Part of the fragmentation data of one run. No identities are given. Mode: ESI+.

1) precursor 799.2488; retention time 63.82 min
183.9919, int 1000 / 185.0723, int 116 / 658.0941, int 98 / 658.8043, int 583 / 739.7158, int 151 / 740.6072, int 112 / 780.9550, int 52 / 781.8485, int 137

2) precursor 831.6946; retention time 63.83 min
184.0678, int 1000 / 185.0154, int 163 / 647.8074, int 69 / 814.8037, int 566

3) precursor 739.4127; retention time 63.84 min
340.0236, int 169 / 347.4009, int 250 / 365.3428, int 796 / 370.4108, int 1000 / 608.7812, int 78 / 720.8417, int 73 / 721.8676, int 222 / 722.4911, int 318

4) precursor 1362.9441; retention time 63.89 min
270.9147, int 169 / 669.5863, int 418 / 705.5151, int 345 / 710.6948, int 315 / 762.4780, int 461 / 774.4331, int 284 / 788.6107, int 187 / 814.3469, int 189 / 814.9641, int 177 / 862.8773, int 181 / 890.6287, int 213 / 968.8224, int 255 / 1009.6334, int 275 / 1093.0389, int 371 / 1106.8556, int 353 / 1125.0939, int 185 / 1145.0768, int 182 / 1181.0154, int 420 / 1274.2787, int 278 / 1304.6063, int 1000 / 1319.1846, int 205 / 1345.3796, int 822

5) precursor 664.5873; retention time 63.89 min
109.1011, int 75 / 264.2679, int 125 / 283.2809, int 79 / 298.2735, int 114 / 299.2791, int 84 / 309.2797, int 296 / 310.2839, int 236 / 311.2942, int 267 / 312.2991, int 241 / 352.3945, int 714 / 353.3974, int 148 / 440.2068, int 105 / 441.2077, int 126 / 495.2644, int 139 / 496.2683, int 695 / 497.2731, int 1000 / 552.3336, int 322 / 553.3351, int 844 / 609.3950, int 222 / 646.7230, int 300 / 647.6074, int 76 / 647.7286, int 169

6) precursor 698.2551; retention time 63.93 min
149.0451, int 688 / 167.0556, int 295 / 207.0321, int 45 / 221.0846, int 1000 / 225.0433, int 993 / 227.0224, int 50 / 239.0952, int 780 / 281.0515, int 297 / 295.1035, int 401 / 299.0621, int 639 / 313.1144, int 75 / 355.0704, int 114 / 369.1224, int 169

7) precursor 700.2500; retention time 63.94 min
149.0451, int 824 / 151.0418, int 149 / 167.0557, int 351 / 221.0847, int 976 / 222.0853, int 270 / 223.0812, int 278 / 225.0434, int 1000 / 226.0434, int 238 / 227.0393, int 335 / 239.0953, int 748 / 240.0960, int 203 / 241.0918, int 236 / 281.0517, int 240 / 282.0515, int 99 / 283.0488, int 134 / 295.1038, int 285 / 296.1038, int 115 / 297.1009, int 167 / 299.0623, int 467 / 300.0626, int 184 / 301.0593, int 282 / 371.1209, int 97

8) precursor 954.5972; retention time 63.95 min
325.1553, int 614 / 339.2186, int 538 / 378.2761, int 382 / 392.2111, int 557 / 393.2334, int 686 / 457.3852, int 287 / 483.4518, int 381 / 533.4274, int 375 / 561.3566, int 734 / 573.4751, int 397 / 575.5836, int 353 / 603.6888, int 297 / 651.6239, int 286 / 703.6190, int 370 / 760.7782, int 819 / 781.6052, int 963 / 859.5327, int 1000 / 895.0060, int 326 / 918.8795, int 280 / 936.0537, int 756 / 936.9550, int 949 / 937.8872, int 305

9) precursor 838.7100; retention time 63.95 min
146.9819, int 129 / 184.0735, int 1000 / 207.9982, int 123 / 633.5788, int 44 / 655.5529, int 112 / 655.6309, int 69 / 779.5189, int 74 / 779.6346, int 116

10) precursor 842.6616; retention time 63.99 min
184.0604, int 1000 / 185.0208, int 174 / 657.6919, int 61 / 658.6848, int 615 / 785.8241, int 62 / 825.8928, int 81

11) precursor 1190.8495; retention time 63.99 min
264.3255, int 187 / 562.4431, int 273 / 584.3981, int 175 / 586.4479, int 175 / 587.4586, int 444 / 588.4796, int 809 / 604.6996, int 342 / 629.7043, int 199 / 674.8502, int 204 / 684.8350, int 187 / 685.8853, int 846 / 686.8083, int 1000 / 688.7285, int 168 / 703.7654, int 215 / 704.8523, int 460 / 866.7947, int 199 / 909.7437, int 230 / 1029.0520, int 322 / 1029.7953, int 506 / 1082.8328, int 181 / 1131.0723, int 248 / 1173.0950, int 771

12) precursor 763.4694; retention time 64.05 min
184.0040, int 165 / 185.0682, int 54 / 294.3530, int 73 / 322.0021, int 203 / 322.9775, int 87 / 389.4309, int 127 / 390.4449, int 383 / 407.4106, int 352 / 408.4308, int 1000 / 579.6298, int 81 / 640.6926, int 348 / 745.8904, int 77 / 746.9128, int 241 / 747.5450, int 412

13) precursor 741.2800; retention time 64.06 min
105.8952, int 58 / 136.1787, int 60 / 187.0921, int 57 / 266.2847, int 779 / 267.2875, int 146 / 294.3158, int 1000 / 295.3199, int 200 / 322.3456, int 82 / 349.6531, int 49 / 370.4046, int 211 / 371.4088, int 128 / 532.9528, int 82 / 608.9561, int 56 / 627.0624, int 54

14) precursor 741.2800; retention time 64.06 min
266.2284, int 389 / 267.3008, int 97 / 294.3638, int 1000 / 295.3540, int 426 / 352.4093, int 93 / 372.3780, int 87 / 439.2831, int 60 / 445.4577, int 60 / 467.5377, int 81 / 477.5265, int 60 / 579.5409, int 64 / 599.6848, int 94 / 609.6215, int 76 / 639.7829, int 68 / 669.8934, int 58 / 682.5795, int 207 / 683.6031, int 73 / 688.6940, int 66 / 697.6481, int 106 / 722.9973, int 127 / 723.8163, int 119 / 724.6287, int 213

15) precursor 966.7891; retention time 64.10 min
282.2796, int 155 / 308.2954, int 120 / 356.1037, int 65 / 378.1827, int 106 / 379.1873, int 88 / 406.2148, int 1000

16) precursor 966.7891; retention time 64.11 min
282.2588, int 542 / 308.3086, int 635 / 310.3502, int 70 / 378.2700, int 93 / 379.2512, int 129 / 380.1580, int 60 / 406.3105, int 1000 / 407.3672, int 129 / 434.3982, int 43 / 561.6158, int 75 / 603.6647, int 51 / 667.7302, int 43 / 880.0020, int 67 / 948.7695, int 128 / 949.9178, int 90

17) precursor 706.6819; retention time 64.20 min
184.0336, int 906 / 423.4810, int 48 / 565.6680, int 103 / 579.4991, int 67 / 580.4815, int 72 / 630.7542, int 663 / 631.8184, int 43 / 646.6189, int 56 / 648.0337, int 101 / 648.6830, int 1000 / 688.8589, int 466 / 689.7677, int 199

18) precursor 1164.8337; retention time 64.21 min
252.2601, int 143 / 440.1938, int 132 / 512.4377, int 146 / 535.5840, int 201 / 553.0397, int 146 / 553.6523, int 228 / 562.4725, int 235 / 578.4901, int 145 / 602.6948, int 145 / 659.7766, int 406 / 660.6781, int 285 / 662.7786, int 159 / 678.7938, int 453 / 786.6206, int 145 / 799.6531, int 135 / 857.8232, int 134 / 860.7250, int 157 / 870.6920, int 186 / 928.5599, int 159 / 1002.3938, int 254 / 1003.1305, int 173 / 1147.0641, int 1000

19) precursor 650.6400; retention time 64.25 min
558.6729, int 41 / 632.6984, int 1000 / 633.6685, int 103

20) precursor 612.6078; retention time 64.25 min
264.2903, int 1000 / 366.4196, int 59 / 594.6909, int 40

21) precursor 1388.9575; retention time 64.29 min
387.2776, int 497 / 490.1562, int 446 / 669.1069, int 420 / 675.8834, int 434 / 689.3122, int 294 / 734.8276, int 566 / 757.7113, int 309 / 786.7616, int 264 / 824.6281, int 371 / 1021.9084, int 312 / 1024.9633, int 322 / 1051.9211, int 479 / 1094.3141, int 364 / 1132.8402, int 547 / 1172.4210, int 495 / 1187.1332, int 388 / 1280.3097, int 414 / 1297.2040, int 257 / 1315.3358, int 549 / 1329.4244, int 620 / 1330.4858, int 615 / 1371.2642, int 1000

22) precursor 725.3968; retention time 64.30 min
340.1404, int 224 / 351.3708, int 1000 / 608.8788, int 42 / 627.6842, int 60 / 666.7003, int 117 / 681.6354, int 110 / 682.6196, int 66 / 706.7505, int 163 / 708.2183, int 723

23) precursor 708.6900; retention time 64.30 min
102.8887, int 58 / 146.1285, int 56 / 149.1342, int 51 / 184.0734, int 1000 / 185.0772, int 306 / 186.0766, int 80 / 384.4088, int 54 / 427.3006, int 50 / 444.4245, int 52 / 536.2339, int 48 / 551.3249, int 104 / 560.1972, int 55 / 607.3909, int 189 / 663.4558, int 94 / 690.6293, int 108 / 705.3436, int 52

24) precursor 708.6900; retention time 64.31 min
184.0990, int 121 / 452.5348, int 50 / 464.4840, int 52 / 588.7408, int 72 / 631.7314, int 66 / 632.7566, int 287 / 645.6820, int 42 / 648.6796, int 43 / 650.6863, int 495 / 652.9348, int 44 / 663.4449, int 658 / 672.7800, int 62 / 673.7197, int 125 / 689.8535, int 167 / 690.7341, int 1000 / 691.7281, int 246

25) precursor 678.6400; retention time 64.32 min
168.0323, int 54 / 174.8604, int 51 / 184.0736, int 1000 / 193.1929, int 46 / 213.2538, int 50 / 231.8787, int 45 / 239.0733, int 57 / 264.2695, int 115 / 282.2805, int 73 / 312.3260, int 57 / 330.3193, int 53 / 371.7394, int 46 / 377.3084, int 70 / 378.2375, int 56 / 401.3724, int 55 / 436.2307, int 51 / 525.2625, int 49 / 581.3736, int 50 / 622.4048, int 78 / 645.5152, int 48 / 649.6001, int 53 / 660.6774, int 204

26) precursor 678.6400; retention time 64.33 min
184.0019, int 64 / 341.3974, int 110 / 377.4168, int 67 / 620.7164, int 69 / 622.5466, int 89 / 643.7071, int 172 / 660.7979, int 1000 / 661.6917, int 689

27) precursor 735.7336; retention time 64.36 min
184.0125, int 1000 / 184.9728, int 146 / 594.6632, int 448 / 630.6479, int 394 / 648.6379, int 887 / 699.7365, int 47 / 717.6810, int 201 / 718.7056, int 176

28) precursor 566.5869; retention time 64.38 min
267.2956, int 1000 / 300.3631, int 164 / 548.6824, int 69

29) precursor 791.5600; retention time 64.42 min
184.0757, int 144 / 605.6735, int 102 / 606.6553, int 1000

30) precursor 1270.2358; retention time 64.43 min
520.5382, int 264 / 614.7142, int 271 / 657.5997, int 476 / 666.5140, int 969 / 668.4254, int 1000 / 683.4586, int 410 / 684.3787, int 354 / 685.3710, int 320 / 940.9736, int 431 / 969.9750, int 367 / 1004.6284, int 465 / 1020.1569, int 345 / 1028.8059, int 301 / 1080.8228, int 324 / 1136.3961, int 363 / 1146.3386, int 266 / 1170.0221, int 324 / 1211.0380, int 588 / 1240.1709, int 732 / 1243.4890, int 339 / 1252.1674, int 502 / 1253.1165, int 421

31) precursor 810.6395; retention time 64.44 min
184.0545, int 56 / 390.3201, int 1000 / 393.4572, int 55 / 418.3599, int 191 / 421.4336, int 373 / 446.3803, int 163 / 472.4469, int 69 / 627.6319, int 75 / 630.7130, int 131 / 669.7019, int 41 / 751.5853, int 518 / 792.7354, int 269

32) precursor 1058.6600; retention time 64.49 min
428.3429, int 199 / 434.4088, int 150 / 448.3552, int 243 / 449.3059, int 189 / 450.3866, int 170 / 454.2450, int 223 / 456.3528, int 148 / 468.3532, int 111 / 472.3466, int 116 / 476.2467, int 171 / 482.3629, int 853 / 498.3687, int 297 / 561.7266, int 236 / 576.5183, int 123 / 603.5896, int 135 / 606.7618, int 156 / 751.6978, int 175 / 792.7683, int 130 / 999.1230, int 223 / 1001.3136, int 124 / 1040.0812, int 192 / 1041.0458, int 1000

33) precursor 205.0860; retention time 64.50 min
121.1014, int 637 / 123.1174, int 389 / 135.1169, int 1000 / 140.9178, int 362 / 149.1332, int 758 / 159.1179, int 435 / 160.0712, int 316 / 163.0758, int 365

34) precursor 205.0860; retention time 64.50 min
122.9319, int 68 / 135.0525, int 65 / 143.1144, int 234 / 144.1063, int 85 / 145.0645, int 154 / 147.1907, int 102 / 149.0092, int 1000 / 153.1918, int 63 / 161.0431, int 82 / 164.0366, int 45 / 187.0920, int 327

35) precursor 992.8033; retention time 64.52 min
308.3115, int 134 / 378.2574, int 84 / 406.2585, int 1000 / 434.3711, int 57 / 496.7485, int 69 / 497.6830, int 48 / 605.7435, int 48 / 975.0197, int 150 / 975.9667, int 67

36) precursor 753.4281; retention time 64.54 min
340.0645, int 207 / 361.4307, int 330 / 379.4385, int 1000 / 390.3607, int 60 / 391.3837, int 43 / 697.6379, int 43 / 734.8695, int 46 / 736.3080, int 587

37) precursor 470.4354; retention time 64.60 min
338.3981, int 1000

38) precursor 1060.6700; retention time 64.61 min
368.3821, int 200 / 406.1525, int 275 / 422.2886, int 497 / 434.3002, int 499 / 446.2581, int 479 / 458.1953, int 276 / 472.3873, int 423 / 474.2726, int 279 / 476.3858, int 205 / 483.5063, int 331 / 500.4362, int 270 / 502.3240, int 317 / 590.6999, int 214 / 603.6752, int 202 / 887.7375, int 194 / 965.6549, int 260 / 1001.2157, int 255 / 1014.9894, int 220 / 1024.9856, int 294 / 1025.8057, int 210 / 1042.2732, int 588 / 1043.0796, int 1000

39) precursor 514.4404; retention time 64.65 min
497.5013, int 1000

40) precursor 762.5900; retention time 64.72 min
184.0221, int 1000 / 185.0029, int 182 / 186.0458, int 75 / 577.6885, int 77 / 621.7435, int 84 / 744.7500, int 45

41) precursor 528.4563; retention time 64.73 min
262.2140, int 41 / 386.3725, int 79 / 436.4630, int 1000 / 437.4395, int 347 / 510.4908, int 41

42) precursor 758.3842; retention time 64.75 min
184.0736, int 1000 / 367.3213, int 239 / 395.3527, int 181

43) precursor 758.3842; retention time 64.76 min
184.0125, int 420 / 364.2790, int 651 / 367.2989, int 255 / 390.3818, int 143 / 392.3124, int 1000 / 393.2338, int 48 / 395.3804, int 242 / 420.3660, int 126 / 503.0995, int 75 / 617.7270, int 74 / 740.6971, int 302

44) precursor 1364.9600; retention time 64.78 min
384.1186, int 485 / 503.3630, int 368 / 514.4415, int 495 / 671.8995, int 878 / 733.7888, int 640 / 789.6682, int 365 / 804.7032, int 578 / 889.0323, int 429 / 918.8318, int 677 / 931.8783, int 525 / 950.7625, int 965 / 1019.0691, int 633 / 1085.2454, int 465 / 1155.3328, int 402 / 1156.9348, int 584 / 1161.9489, int 638 / 1221.1973, int 716 / 1294.8022, int 425 / 1306.0784, int 830 / 1315.5322, int 459 / 1328.4664, int 472 / 1347.5795, int 1000

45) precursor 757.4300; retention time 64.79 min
184.1391, int 149 / 339.3386, int 110 / 343.0890, int 63 / 344.1412, int 55 / 364.4259, int 248 / 365.3257, int 356 / 367.3389, int 286 / 368.3915, int 126 / 382.4709, int 212 / 390.3348, int 997 / 391.3320, int 746 / 392.3324, int 526 / 393.3216, int 632 / 418.3908, int 233 / 419.4872, int 137 / 574.8115, int 49 / 616.7163, int 328 / 697.6934, int 191 / 698.6364, int 93 / 738.7994, int 234 / 739.8328, int 1000 / 740.5446, int 487

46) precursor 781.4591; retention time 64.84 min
390.2926, int 916 / 391.2949, int 1000 / 392.2994, int 327 / 418.3861, int 71 / 479.4595, int 132 / 480.4657, int 121 / 481.4446, int 71 / 482.5106, int 82 / 606.6038, int 111 / 640.7173, int 100 / 644.5949, int 134 / 645.5485, int 86 / 656.7076, int 123 / 657.7782, int 80 / 683.7574, int 66 / 721.5061, int 210 / 722.5995, int 491 / 737.5891, int 672 / 738.6185, int 570 / 762.7375, int 117 / 763.6804, int 475 / 764.6215, int 145

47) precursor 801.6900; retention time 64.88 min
184.0317, int 1000 / 184.9606, int 58 / 660.7288, int 205 / 783.7625, int 261

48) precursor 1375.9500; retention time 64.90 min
469.3370, int 278 / 668.9705, int 302 / 731.9526, int 246 / 791.7080, int 206 / 800.4658, int 265 / 815.5420, int 326 / 925.3921, int 220 / 949.7939, int 285 / 960.6283, int 324 / 1010.8929, int 289 / 1082.1597, int 219 / 1086.2596, int 397 / 1092.9320, int 594 / 1096.3225, int 292 / 1149.2924, int 510 / 1175.4620, int 342 / 1246.1689, int 358 / 1321.1570, int 285 / 1340.2281, int 461 / 1343.2749, int 413 / 1349.1707, int 221 / 1358.1934, int 1000

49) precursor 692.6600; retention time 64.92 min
184.0736, int 1000 / 264.2700, int 41 / 280.2641, int 75 / 282.2795, int 65 / 310.3109, int 59 / 341.3036, int 96 / 391.3164, int 65 / 656.6348, int 76 / 657.5817, int 50 / 674.6451, int 634

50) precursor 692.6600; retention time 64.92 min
184.0032, int 49 / 341.2930, int 141 / 391.2909, int 153 / 551.6405, int 41 / 657.6537, int 513 / 674.7670, int 1000 / 675.6567, int 819

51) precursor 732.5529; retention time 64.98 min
184.0465, int 1000 / 184.8168, int 57 / 364.3062, int 194 / 365.2947, int 65 / 369.3820, int 51 / 392.3152, int 165 / 393.3234, int 145 / 394.3517, int 79 / 496.5960, int 109 / 591.6771, int 248 / 713.8044, int 102 / 714.8281, int 218 / 715.7019, int 56

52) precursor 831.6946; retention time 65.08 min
184.0319, int 1000 / 646.6882, int 66 / 688.6644, int 43 / 690.7140, int 203 / 813.7777, int 394

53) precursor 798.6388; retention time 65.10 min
184.0556, int 333 / 390.3231, int 1000 / 404.3164, int 94 / 409.3873, int 301 / 460.4168, int 206 / 657.6649, int 536 / 739.7125, int 98 / 780.7136, int 270

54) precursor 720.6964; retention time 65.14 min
184.0087, int 499 / 423.2816, int 70 / 449.4700, int 47 / 450.3368, int 48 / 451.2752, int 70 / 477.4216, int 54 / 577.5124, int 48 / 579.7048, int 230 / 601.7286, int 42 / 605.6289, int 67 / 644.7961, int 168 / 662.7460, int 271 / 684.8341, int 47 / 685.7051, int 86 / 702.7296, int 1000 / 703.7271, int 282

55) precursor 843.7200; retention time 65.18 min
184.0821, int 1000 / 185.0173, int 242 / 186.0150, int 59 / 658.6905, int 295 / 825.8546, int 387

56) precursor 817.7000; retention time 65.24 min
184.0110, int 1000 / 184.9951, int 207 / 186.0347, int 62 / 632.6200, int 254 / 799.7587, int 300

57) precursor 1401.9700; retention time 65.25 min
407.4133, int 362 / 472.4029, int 309 / 494.3327, int 262 / 605.8452, int 514 / 773.4970, int 298 / 815.7700, int 342 / 826.8289, int 294 / 855.4196, int 669 / 864.8922, int 310 / 937.8929, int 320 / 950.7103, int 272 / 1071.9463, int 402 / 1145.9735, int 265 / 1150.3782, int 365 / 1254.8558, int 557 / 1341.0408, int 516 / 1342.1061, int 969 / 1364.2335, int 418 / 1370.1254, int 407 / 1384.0702, int 1000 / 1385.0636, int 273 / 1393.9536, int 274

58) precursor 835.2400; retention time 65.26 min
149.0452, int 425 / 167.0557, int 173 / 184.0736, int 1000 / 185.0774, int 137 / 221.0847, int 321 / 222.0853, int 114 / 225.0434, int 194 / 239.0956, int 242 / 240.0958, int 122 / 281.0515, int 148 / 285.0101, int 243 / 299.0624, int 357 / 300.0625, int 254 / 301.0594, int 203 / 355.0706, int 402 / 356.0710, int 391 / 357.0683, int 397 / 358.0683, int 220 / 359.0287, int 140 / 360.0293, int 172 / 361.0261, int 145 / 652.6010, int 279

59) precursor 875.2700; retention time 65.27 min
184.0365, int 197 / 286.3052, int 145 / 399.4460, int 183 / 436.2578, int 136 / 437.1134, int 141 / 574.7341, int 249 / 601.6359, int 740 / 608.7582, int 122 / 618.5348, int 199 / 621.5437, int 132 / 690.8339, int 1000 / 733.9073, int 132 / 782.7675, int 143 / 783.7157, int 130 / 787.7477, int 182 / 815.0665, int 167 / 815.9369, int 406 / 816.8462, int 268 / 831.1085, int 183 / 843.0170, int 210 / 856.7313, int 499 / 857.8335, int 876

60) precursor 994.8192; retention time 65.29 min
106.8944, int 51 / 114.9500, int 51 / 243.1715, int 44 / 249.7396, int 48 / 279.7766, int 46 / 290.9236, int 44 / 319.3868, int 44 / 362.0042, int 55 / 392.2015, int 78 / 406.2135, int 283 / 407.2219, int 96 / 434.2458, int 1000 / 448.2640, int 57 / 471.3463, int 46 / 496.5474, int 205 / 497.5487, int 697 / 498.5521, int 639 / 499.5548, int 188 / 508.7748, int 48 / 618.9631, int 52 / 744.5462, int 47 / 891.0673, int 45

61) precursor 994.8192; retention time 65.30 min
308.2231, int 84 / 310.3766, int 97 / 336.3208, int 63 / 356.0771, int 47 / 379.2367, int 58 / 406.2654, int 259 / 407.2103, int 100 / 408.2991, int 50 / 434.2421, int 700 / 435.0703, int 50 / 448.3917, int 48 / 496.5989, int 294 / 497.5859, int 1000 / 499.5926, int 324 / 603.5824, int 44 / 976.8962, int 258

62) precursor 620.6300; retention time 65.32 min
95.0859, int 40 / 252.2694, int 123 / 253.2724, int 139 / 254.2758, int 45 / 264.2691, int 734 / 265.2725, int 1000 / 266.2752, int 323 / 282.2798, int 134 / 283.2831, int 209 / 284.2857, int 71 / 354.3733, int 46 / 602.6224, int 109 / 620.6351, int 454

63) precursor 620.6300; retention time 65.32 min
264.2967, int 185 / 265.2928, int 267 / 266.2822, int 122 / 590.7336, int 134 / 602.6898, int 1000

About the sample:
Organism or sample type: Homo sapiens
Acquired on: LTQ Orbitrap Velos
Treatment: icMERS-CoV infection
Material: primary human airway epithelial cells
Extract: MPLEx chloroform/methanol, lipid phase
Method: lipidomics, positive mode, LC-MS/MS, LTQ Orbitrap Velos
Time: 48 h
Title: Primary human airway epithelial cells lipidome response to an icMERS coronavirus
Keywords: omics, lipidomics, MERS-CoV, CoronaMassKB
